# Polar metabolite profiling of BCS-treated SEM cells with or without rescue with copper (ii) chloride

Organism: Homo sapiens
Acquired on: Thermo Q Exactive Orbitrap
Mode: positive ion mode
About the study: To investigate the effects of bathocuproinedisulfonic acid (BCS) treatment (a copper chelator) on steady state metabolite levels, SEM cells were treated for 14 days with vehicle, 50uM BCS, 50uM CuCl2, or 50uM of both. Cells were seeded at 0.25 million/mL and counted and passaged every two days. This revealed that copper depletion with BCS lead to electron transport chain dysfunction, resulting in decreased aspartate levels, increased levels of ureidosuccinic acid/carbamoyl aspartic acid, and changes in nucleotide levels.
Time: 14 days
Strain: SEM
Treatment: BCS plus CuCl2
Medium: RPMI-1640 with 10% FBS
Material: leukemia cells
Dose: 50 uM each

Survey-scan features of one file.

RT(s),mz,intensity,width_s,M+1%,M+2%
359,337.030,6.2e6,35,14,8
359,203.055,9.3e5,47,-,-
362,139.119,3.7e7,10,0,-
362,120.065,4.2e6,9,-,-
362,176.139,1.1e6,15,-,-
365,132.102,4.7e7,19,7,1
365,86.096,1.3e7,16,6,-
365,92.110,8.1e6,18,-,-
365,434.933,2.1e6,37,16,17
365,138.116,1.2e6,19,-,-
366,139.119,3.7e7,9,-,-
366,418.960,7.9e6,32,16,8
366,102.055,4.1e6,9,-,-
366,814.928,4.1e6,37,35,27
366,149.023,2.3e6,408,-,-
366,114.091,1.3e6,265,7,-
366,346.148,8.9e5,19,21,-
368,90.055,5.3e6,25,3,-
374,150.058,1.9e6,6,-,-
375,120.065,5.7e6,26,-,-
376,102.055,6.8e6,25,4,-
379,201.087,1.0e6,21,10,-
381,231.097,1.1e6,38,10,-
381,119.081,8.7e5,26,-,-
387,150.058,1.2e7,15,5,5
387,109.063,1.6e6,21,-,-
388,232.081,3.8e6,18,9,-
388,155.069,1.4e6,21,-,-
390,156.072,3.2e7,21,-,-
390,138.049,1.1e7,22,-,-
390,188.071,6.6e6,21,12,-
390,205.097,5.1e6,21,12,-
390,133.032,4.7e6,22,5,5
390,158.068,1.5e6,22,-,-
391,141.066,3.7e6,15,7,-
391,159.076,3.4e6,15,6,-
406,203.103,2.4e6,22,8,-
407,102.128,2.6e6,24,7,-
416,161.165,9.8e5,21,8,-
418,158.154,2.4e6,16,9,-
421,120.066,1.4e7,19,-,-
421,185.092,4.1e6,12,8,-
424,436.141,3.1e6,9,17,-
424,388.986,2.2e6,7,14,9
424,219.097,2.0e6,10,9,-
425,257.077,1.0e7,9,11,1
425,201.087,3.1e6,10,7,-
425,256.093,2.9e6,9,10,15
425,130.050,2.6e6,9,6,-
425,275.087,2.3e6,9,12,-
425,171.076,2.1e6,9,9,-
425,245.077,2.0e6,9,10,-
425,261.144,1.7e6,9,12,-
425,168.029,1.2e6,7,-,-
425,231.097,1.2e6,10,-,-
425,189.087,1.1e6,9,-,-
425,214.071,1.0e6,10,10,-
425,167.081,9.5e5,9,-,-
425,229.082,9.0e5,9,-,-
427,124.100,1.8e7,6,-,-
427,118.086,1.3e7,6,6,-
427,157.061,6.8e6,10,7,-
427,139.050,4.2e6,10,6,-
427,303.081,3.4e6,7,12,3
427,367.004,3.3e6,10,14,10
427,88.112,3.1e6,25,-,-
427,217.082,1.4e6,10,7,-
427,148.060,1.3e6,9,-,-
428,122.084,1.4e7,4,-,-
428,77.091,4.6e6,9,-,-
428,72.081,1.7e6,10,-,-
428,234.097,1.0e6,13,-,-
430,173.056,2.4e6,9,7,-
431,215.102,9.7e5,13,10,-
433,144.982,1.5e6,112,7,-
434,116.074,1.3e6,13,-,-
436,121.081,1.8e6,16,-,-
436,116.075,1.5e6,16,16,67
437,88.112,3.9e6,10,7,-
437,75.075,2.0e6,16,-,-
439,116.071,2.3e8,16,0,-
439,122.084,4.8e7,16,-,-
439,117.074,1.4e7,13,2,-
439,70.065,4.9e6,16,7,-
441,88.112,3.8e6,15,7,-
450,230.186,1.5e6,19,16,-
455,192.108,3.5e7,13,-,-
455,182.081,2.0e7,13,10,-
455,145.100,9.2e6,13,-,-
455,174.085,8.4e6,13,-,-
455,136.076,5.9e6,12,9,-
455,165.055,5.1e6,12,10,-
455,171.076,4.9e6,13,7,12
455,130.068,3.5e6,13,-,-
455,191.105,2.1e6,13,-,-
455,123.044,1.8e6,12,7,-
455,156.074,1.7e6,13,-,-
455,128.071,1.3e6,13,7,-
455,147.044,1.0e6,12,10,-
456,189.087,1.0e7,12,7,1
456,256.093,9.3e6,15,12,1
456,170.092,2.3e6,18,8,-
456,127.076,1.8e6,13,-,-
456,206.102,1.3e6,19,8,-
464,162.112,1.1e7,7,9,1
464,217.082,2.9e6,22,8,-
464,122.081,1.5e6,13,5,-
465,187.071,5.7e6,24,9,-
465,169.061,9.6e5,24,10,-
473,146.118,5.6e6,13,7,-
473,274.103,1.1e6,12,11,-
482,205.191,1.1e6,71,11,-
485,175.108,4.6e6,10,7,-
485,104.071,3.1e6,28,-,-
485,173.201,2.3e6,462,11,-
485,219.097,1.8e6,16,9,-
485,233.113,1.2e6,13,11,-
486,166.053,2.0e7,10,5,5
486,120.065,6.5e6,55,-,-
486,172.067,3.9e6,10,-,-
486,149.027,1.7e6,10,6,6
486,122.096,1.3e6,132,-,-
488,203.066,2.4e7,10,7,-
488,185.056,9.4e6,10,7,1
488,167.045,3.5e6,10,-,-
488,137.035,3.3e6,10,8,-
488,232.081,2.0e6,27,9,-
488,247.128,1.7e6,9,10,-
488,155.045,1.3e6,16,-,-
489,192.050,8.9e7,18,7,1
489,189.037,1.9e6,15,7,-
489,102.055,1.9e6,22,-,-
489,502.120,9.5e5,9,21,-
490,247.092,2.4e6,12,11,-
490,472.109,9.8e5,9,17,-
490,333.059,9.4e5,10,-,-
492,438.099,2.0e6,9,16,-
492,204.086,1.8e6,12,-,-
492,303.049,8.8e5,9,-,-
493,247.057,7.9e6,12,6,2
493,269.039,2.0e6,10,-,-
493,385.127,1.3e6,12,16,-
495,205.068,8.9e6,10,6,-
495,236.076,2.0e6,13,9,-
495,298.093,1.3e6,9,-,-
496,212.095,5.6e7,15,8,4
496,323.011,9.9e6,12,7,8
496,183.086,4.3e6,9,6,-
496,202.035,3.5e6,9,8,-
496,340.046,1.9e6,12,-,-
496,344.993,1.7e6,7,-,-
496,446.052,1.4e6,12,-,-
496,319.004,1.4e6,10,-,-
496,275.087,1.3e6,16,13,-
496,214.032,1.3e6,9,-,-
496,270.148,1.2e6,25,15,-
496,130.050,9.1e5,19,-,-
498,337.030,1.0e7,10,15,8
498,713.061,6.2e6,12,8,84
498,711.064,5.4e6,12,8,-
498,717.056,3.2e6,12,6,39
498,709.067,2.8e6,12,8,-
498,171.113,2.6e6,171,10,-
498,143.045,2.6e6,9,-,-
498,338.049,2.3e6,12,-,-
498,258.044,2.1e6,7,-,-
498,128.034,1.8e6,21,-,-
498,203.055,1.7e6,10,8,-
498,444.055,1.4e6,12,-,-
498,250.092,1.3e6,12,-,-
498,336.052,1.3e6,12,-,-
498,319.019,1.3e6,10,17,-
498,499.056,1.2e6,12,-,-
498,218.066,1.2e6,10,-,-
498,220.081,1.1e6,25,-,-
498,448.049,1.0e6,12,-,-
498,168.011,9.9e5,10,-,-
498,174.040,9.9e5,19,-,-
498,102.128,9.0e5,13,-,-
498,165.076,8.8e5,7,-,-
499,217.082,1.5e7,10,8,1
499,165.087,6.5e6,22,6,-
499,303.068,2.8e6,12,10,-
499,298.112,1.5e6,7,-,-
499,88.076,1.0e6,186,-,-
499,90.055,9.7e5,12,-,-
499,168.077,9.2e5,16,-,-
502,234.077,1.0e6,77,-,-
504,319.076,2.1e6,9,10,-
508,231.097,2.5e6,11,11,-
508,74.096,1.2e6,18,-,-
510,285.057,1.2e6,11,11,-
510,141.999,8.9e5,13,-,-
513,201.087,1.6e6,13,8,-
513,252.144,1.1e6,13,15,-
514,219.097,1.0e7,13,9,1
516,120.065,9.2e6,4,-,-
516,125.076,3.8e6,4,-,-
519,78.067,1.3e6,6,-,-
519,310.112,1.1e6,10,14,-
519,247.092,9.4e5,12,12,-
520,120.065,2.7e7,9,4,1
520,233.076,1.1e7,9,7,2
520,102.055,4.6e6,7,4,-
520,74.060,2.3e6,10,-,-
520,215.066,2.3e6,9,10,-
522,125.076,1.5e7,9,-,-
522,86.060,4.8e6,7,4,-
522,363.069,2.1e6,9,12,-
522,358.114,2.1e6,10,10,-
522,107.065,1.8e6,9,-,-
522,114.055,1.5e6,7,8,-
522,460.146,1.3e6,9,19,-
522,189.037,1.1e6,10,-,-
523,132.066,2.1e8,12,0,1
523,133.069,1.3e7,12,2,-
523,472.145,1.3e6,9,16,-
523,290.134,1.1e6,10,15,-
526,94.062,1.4e6,4,-,-
526,132.061,1.4e6,12,-,-
526,124.999,9.9e5,6,-,-
529,258.110,2.3e8,13,9,1
529,132.076,3.7e7,10,4,1
529,90.055,8.1e6,7,-,-
529,184.073,1.2e6,15,-,-
532,94.062,4.4e6,10,-,-
532,280.091,3.4e6,10,7,-
533,336.087,2.5e6,12,9,4
533,129.066,1.6e6,13,-,-
535,441.161,2.9e7,10,20,3
535,126.022,9.4e6,4,-,-
539,126.022,2.3e7,10,2,5
539,244.081,5.7e6,28,11,1
539,323.094,2.1e6,13,8,4
539,114.091,1.2e6,9,-,-
541,170.058,9.1e6,13,4,-
544,101.071,2.0e6,6,5,-
545,130.044,1.1e6,10,-,-
548,130.050,2.3e8,12,6,1
548,101.071,2.8e6,10,4,-
548,146.092,2.5e6,12,-,-
548,348.069,1.4e6,12,15,-
550,147.076,2.2e8,15,6,1
550,84.044,8.4e6,12,4,-
550,169.058,4.9e6,12,6,-
550,189.196,4.0e6,25,13,-
550,171.076,3.5e6,15,10,-
550,128.143,1.2e6,37,9,-
551,104.107,1.2e7,21,-,-
551,148.073,1.6e6,13,-,-
551,249.108,1.1e6,42,-,-
551,205.129,9.5e5,12,-,-
553,133.061,6.7e6,4,-,-
554,664.113,7.2e6,12,25,6
554,214.071,1.0e6,45,-,-
556,87.055,1.6e6,6,-,-
559,263.087,3.8e6,10,9,-
560,133.061,3.1e7,12,5,1
560,155.043,4.8e6,13,5,-
560,116.034,1.1e6,12,5,-
562,90.055,2.1e6,10,4,-
563,87.044,1.2e6,6,-,-
566,104.071,6.8e6,12,4,-
566,86.060,1.2e6,10,-,-
566,190.071,1.1e6,10,7,-
568,118.086,2.6e6,15,-,-
568,361.182,1.1e6,12,14,-
570,333.085,4.5e6,58,12,6
570,302.097,2.6e6,13,13,-
570,229.082,1.2e6,12,-,-
572,102.055,1.5e7,6,4,-
573,148.060,3.5e8,10,6,1
573,130.050,1.4e8,10,0,-
573,212.095,2.1e7,13,7,5
573,84.044,1.8e7,9,4,-
573,154.074,8.4e6,10,-,-
573,106.050,2.9e6,7,4,-
573,136.064,2.2e6,10,-,-
573,171.076,2.0e6,12,13,-
573,76.039,1.8e6,12,-,-
573,170.042,1.6e6,9,-,-
573,149.057,1.3e6,10,-,-
575,131.053,7.9e6,10,9,-
575,131.034,1.3e6,10,-,-
575,238.045,1.2e6,7,-,-
575,146.165,1.1e6,48,-,-
576,216.063,3.3e6,9,-,-
576,340.026,1.3e6,6,-,-
576,110.057,1.2e6,12,-,-
578,125.000,2.4e6,4,-,-
579,206.055,5.9e6,18,-,-
579,186.077,5.0e6,6,-,-
579,222.029,1.4e6,15,-,-
581,395.159,2.6e6,16,-,-
581,184.062,2.0e6,21,-,-
581,122.096,1.6e6,112,-,-
581,184.060,1.1e6,21,-,-
582,98.984,1.1e6,12,-,-
584,184.073,7.4e8,19,6,-
584,367.137,1.6e8,10,11,2
584,125.000,4.7e6,15,-,-
584,550.206,3.0e6,7,20,-
584,389.120,2.3e6,12,10,-
585,427.104,9.2e6,12,17,4
585,185.070,2.3e6,13,-,-
585,242.126,1.8e6,13,-,-
591,262.050,1.8e7,40,4,3
591,176.103,1.2e6,15,-,-
591,159.076,1.0e6,13,-,-
593,399.143,5.9e6,19,15,4
593,134.045,2.1e6,15,6,-
593,139.055,1.4e6,15,-,-
593,710.112,9.4e5,10,23,19
594,688.129,6.3e6,12,27,11
597,505.069,9.3e7,13,21,8
597,508.072,1.0e7,13,17,7
597,321.092,1.2e6,13,20,-
597,98.984,9.6e5,16,-,-
599,306.075,2.5e6,12,12,-
599,173.021,2.3e6,12,-,-
599,475.094,1.9e6,15,27,7
602,527.051,2.3e6,16,21,-
603,184.067,8.8e5,12,-,-
605,250.092,1.7e6,15,11,-
605,263.087,1.4e6,13,12,-
605,114.091,1.2e6,6,-,-
606,205.082,1.0e6,9,6,-
607,166.071,3.5e7,13,6,1
607,189.196,3.5e6,64,12,-
609,128.034,9.4e5,41,-,-
612,428.035,3.5e6,15,12,-
612,340.026,1.8e6,21,12,5
615,608.088,6.4e6,12,21,6
615,204.086,2.8e6,10,8,-
615,138.055,1.4e6,12,7,-
615,630.067,1.3e6,13,18,8
616,131.118,2.8e6,22,-,-
618,114.091,1.5e6,592,8,-
624,275.087,2.0e6,11,11,-
624,249.045,1.3e6,14,-,-
630,134.118,1.0e6,23,5,-
634,263.124,1.2e6,14,11,-
637,207.061,9.5e6,17,7,1
637,335.073,1.1e6,11,11,-
639,128.034,1.1e7,11,5,1
639,144.982,2.7e6,87,4,42
639,172.024,1.4e6,11,6,-
639,88.112,1.1e6,137,6,-
639,145.061,1.0e6,11,-,-
639,161.056,9.3e5,14,6,-
639,146.045,8.7e5,11,-,-
640,203.053,6.0e6,9,6,-
640,244.079,1.2e6,9,9,-
660,261.072,2.4e6,12,9,3
662,231.011,1.2e6,9,-,-
668,405.008,3.1e6,12,9,3
668,291.129,2.2e6,12,11,-
668,584.087,1.9e6,12,20,6
668,422.035,9.5e5,13,13,-
669,212.095,1.4e7,24,7,4
669,136.062,1.8e6,6,-,-
671,508.002,2.1e7,13,12,3
671,529.971,6.6e6,15,25,15
671,570.996,2.7e6,15,25,16
675,136.062,2.0e6,24,-,-
675,365.081,8.8e5,33,14,-
677,177.051,1.8e6,11,5,-
678,134.045,1.6e6,11,5,-
680,199.033,9.2e5,11,7,-
687,277.102,1.4e6,9,11,-
690,305.097,1.7e6,11,11,-
692,327.079,1.3e6,11,11,-
695,242.642,2.1e6,15,21,-
710,149.023,1.9e6,21,-,-
710,307.076,1.7e6,11,12,-
728,149.023,2.1e6,17,-,-
731,484.975,3.5e6,14,10,3
731,502.002,2.5e6,14,10,3
731,506.944,1.2e6,15,23,17
736,149.023,2.0e6,9,-,-
736,215.016,1.1e6,17,5,-
737,165.088,2.8e6,47,-,-
750,483.991,2.0e6,15,11,3
751,165.088,4.0e6,14,-,-
756,149.023,2.0e6,17,-,-
757,188.176,1.2e6,64,-,-
772,149.023,1.9e6,11,-,-
772,133.097,1.4e6,18,5,-
776,254.996,9.1e5,20,11,-
782,149.023,1.9e6,8,-,-
788,523.998,1.8e6,17,12,3
789,149.023,1.9e6,6,-,-
792,161.128,1.1e6,23,-,-
797,165.088,5.5e6,46,-,-
803,149.023,2.0e6,17,-,-
809,156.077,2.9e6,127,-,-
829,165.088,6.0e6,65,-,-
835,322.076,1.7e7,11,11,2
835,344.057,1.7e7,9,12,2
835,360.032,3.1e6,9,12,6
